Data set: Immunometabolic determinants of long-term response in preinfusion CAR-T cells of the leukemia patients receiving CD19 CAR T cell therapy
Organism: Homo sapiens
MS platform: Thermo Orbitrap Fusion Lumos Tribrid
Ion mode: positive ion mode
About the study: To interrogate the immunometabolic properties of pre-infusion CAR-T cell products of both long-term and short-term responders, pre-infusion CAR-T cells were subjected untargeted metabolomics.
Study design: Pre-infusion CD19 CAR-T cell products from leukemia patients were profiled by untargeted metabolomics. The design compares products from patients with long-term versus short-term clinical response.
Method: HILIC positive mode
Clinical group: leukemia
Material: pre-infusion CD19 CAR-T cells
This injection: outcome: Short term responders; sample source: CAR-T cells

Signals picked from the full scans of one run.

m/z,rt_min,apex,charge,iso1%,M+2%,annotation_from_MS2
99.0795,0.02,5.3e6,-,-,-,
202.1085,0.03,1.8e7,-,-,-,
163.0978,0.03,9.7e6,1,8,-,C8H11N4+
136.0869,0.03,1.2e6,-,-,-,
101.0709,0.04,1.7e6,-,-,-,
136.0617,0.04,7.6e6,-,-,-,
85.0760,0.04,7.3e6,1,3,-,
83.0603,0.04,3.6e6,1,3,-,
110.0712,0.04,1.5e6,-,-,-,C5H8N3+
100.0756,0.05,2.7e6,-,-,-,
144.9822,0.05,1.6e6,-,-,-,
95.0184,0.05,1.3e6,-,-,-,
122.0965,0.06,1.1e7,-,-,-,C8H12N+
93.0214,0.06,4.2e6,-,-,-,
113.1073,0.06,1.0e6,-,-,-,
95.0184,0.08,1.2e6,-,-,-,
124.0869,0.09,2.3e7,1,6,-,
81.0447,0.09,2.8e6,-,-,-,C4H5N2+
98.0712,0.10,4.4e6,-,-,-,
99.0552,0.10,2.4e6,-,-,-,C4H7N2O+
113.0709,0.10,2.2e6,-,-,-,C5H9N2O+
97.0760,0.11,3.8e6,-,-,-,C5H9N2+
125.1073,0.11,2.6e6,-,-,-,C7H13N2+
74.0964,0.12,1.8e7,-,-,-,
110.0712,0.12,1.1e6,-,-,-,C5H8N3+
124.0869,0.14,1.7e7,-,-,-,
113.0709,0.14,2.3e6,-,-,-,C5H9N2O+
81.0447,0.14,2.2e6,-,-,-,C4H5N2+
136.0617,0.19,4.6e6,-,-,-,Adenine; C5H5N5 [M+H]+
101.0709,0.21,1.2e6,-,-,-,C4H9N2O+
74.0965,0.23,1.5e7,-,-,-,
100.0756,0.25,2.2e6,-,-,-,
74.0964,0.29,2.0e7,-,-,-,
124.0870,0.29,1.5e7,-,-,-,
98.0712,0.29,6.3e6,-,-,-,C4H8N3+
97.0760,0.29,3.2e6,-,-,-,C5H9N2+
100.0756,0.29,2.2e6,-,-,-,
136.0617,0.32,4.2e6,-,-,-,Adenine; C5H5N5 [M+H]+
124.0869,0.34,1.4e7,-,-,-,
98.0712,0.34,5.4e6,-,-,-,C4H8N3+
100.0757,0.40,2.3e6,-,-,-,
93.0214,0.40,1.5e6,-,-,-,
74.0965,0.42,1.8e7,-,-,-,
83.0603,0.43,2.2e6,-,-,-,C4H7N2+
93.0213,0.47,1.1e6,-,-,-,
124.0869,0.52,1.9e7,1,6,-,
98.0712,0.52,7.3e6,1,4,-,C4H8N3+
85.0760,0.52,6.9e6,-,-,-,
81.0447,0.52,3.1e6,-,-,-,C4H5N2+
83.0603,0.52,3.0e6,1,4,-,
99.0552,0.52,3.0e6,1,3,-,C4H7N2O+
113.0709,0.52,2.8e6,-,-,-,
140.0818,0.52,1.4e6,-,-,-,
101.0709,0.52,1.4e6,-,-,-,C4H9N2O+
110.0712,0.52,1.3e6,-,-,-,C5H8N3+
163.0978,0.52,1.3e6,-,-,-,C8H11N4+
122.0713,0.52,1.1e6,-,-,-,
125.1073,0.55,2.4e6,-,-,-,C7H13N2+
193.0019,0.57,1.7e6,-,-,-,
93.0213,0.58,1.0e6,-,-,-,
124.0869,0.60,1.5e7,1,7,-,
98.0712,0.60,5.5e6,-,-,-,
125.1073,0.60,2.3e6,-,-,-,C7H13N2+
81.0447,0.60,2.2e6,-,-,-,
85.0760,0.61,5.4e6,-,-,-,
98.0712,0.64,7.6e6,-,-,-,
210.9931,0.67,4.2e6,-,-,-,
100.0757,0.67,2.6e6,-,-,-,
229.0038,0.67,2.4e6,-,-,-,
165.9909,0.67,1.0e6,1,7,-,
122.0964,0.67,1.2e7,-,-,-,C8H12N+
252.0197,0.67,1.1e7,1,10,2,
207.0175,0.67,1.7e6,-,-,-,
124.0869,0.69,9.2e6,-,-,-,
100.0756,0.70,2.4e6,-,-,-,
74.0964,0.70,2.3e7,-,-,-,
98.0712,0.71,7.2e6,-,-,-,C4H8N3+
163.0978,0.71,1.4e6,-,-,-,C8H11N4+
122.0713,0.71,1.3e6,-,-,-,
140.0818,0.71,1.1e6,-,-,-,
81.0447,0.72,2.0e6,-,-,-,C4H5N2+
124.0869,0.73,1.6e7,-,-,-,
100.0756,0.76,2.4e6,-,-,-,
75.0997,0.76,1.0e6,-,-,-,
123.0997,0.77,1.0e6,-,-,-,
123.0801,0.78,1.2e6,-,-,-,
124.0869,0.79,2.7e7,1,6,-,
98.0712,0.79,1.0e7,1,4,-,C4H8N3+
85.0760,0.79,5.2e6,-,-,-,C4H9N2+
81.0447,0.79,4.3e6,1,5,-,C4H5N2+
83.0603,0.79,3.5e6,-,-,-,
113.0708,0.79,3.1e6,1,7,-,C5H9N2O+
99.0552,0.79,3.0e6,1,4,-,C4H7N2O+
140.0818,0.79,1.7e6,-,-,-,
475.2971,0.79,1.7e6,1,28,-,
163.0978,0.79,1.6e6,-,-,-,C8H11N4+
122.0713,0.79,1.1e6,-,-,-,
125.1073,0.80,2.3e6,-,-,-,C7H13N2+
621.3104,0.81,4.2e6,1,35,6,C33H51O7P2+
638.3370,0.81,1.4e6,1,32,-,
